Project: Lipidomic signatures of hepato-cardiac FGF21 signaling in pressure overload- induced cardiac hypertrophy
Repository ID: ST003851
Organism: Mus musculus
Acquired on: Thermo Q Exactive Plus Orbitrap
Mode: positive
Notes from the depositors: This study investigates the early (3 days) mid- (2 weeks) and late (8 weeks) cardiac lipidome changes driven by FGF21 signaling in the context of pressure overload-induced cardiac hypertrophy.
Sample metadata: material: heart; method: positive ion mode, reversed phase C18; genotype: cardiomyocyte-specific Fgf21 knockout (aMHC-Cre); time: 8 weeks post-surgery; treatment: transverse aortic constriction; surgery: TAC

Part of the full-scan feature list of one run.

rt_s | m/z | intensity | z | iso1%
670 | 661.4937 | 4.2e5 | - | -
674 | 265.2101 | 5.0e5 | - | -
674 | 279.1816 | 4.6e5 | - | -
678 | 307.2492 | 5.0e5 | - | -
678 | 285.1809 | 4.9e5 | - | -
678 | 193.0974 | 4.2e5 | - | -
680 | 221.2015 | 3.9e5 | - | -
682 | 761.6546 | 8.5e5 | - | -
682 | 774.6578 | 7.4e5 | - | -
682 | 162.1123 | 6.2e5 | - | -
682 | 224.1870 | 5.3e5 | - | -
682 | 178.0865 | 4.6e5 | - | -
682 | 308.1968 | 4.3e5 | - | -
682 | 193.1612 | 4.1e5 | - | -
683 | 321.2537 | 4.5e5 | - | -
683 | 163.0868 | 4.5e5 | - | -
683 | 181.1449 | 4.1e5 | - | -
685 | 768.5527 | 7.8e5 | - | -
687 | 861.6708 | 8.1e5 | - | -
695 | 307.2129 | 4.9e5 | - | -
695 | 265.1659 | 4.6e5 | - | -
695 | 543.3835 | 4.4e5 | - | -
695 | 162.1028 | 4.0e5 | - | -
699 | 283.2016 | 5.0e5 | - | -
699 | 275.1754 | 4.2e5 | - | -
699 | 186.1279 | 4.1e5 | - | -
700 | 231.1606 | 4.1e5 | - | -
700 | 319.2608 | 3.9e5 | - | -
702 | 796.5867 | 5.7e5 | - | -
702 | 268.2383 | 5.4e5 | - | -
702 | 283.2380 | 5.0e5 | - | -
702 | 340.3939 | 4.7e5 | - | -
702 | 168.1215 | 4.1e5 | - | -
704 | 617.4673 | 3.9e5 | - | -
704 | 159.1211 | 3.7e5 | - | -
706 | 795.6365 | 6.2e5 | - | -
708 | 831.6964 | 5.2e5 | - | -
710 | 772.5865 | 8.2e5 | - | -
710 | 228.1498 | 4.5e5 | - | -
712 | 236.2121 | 4.9e5 | - | -
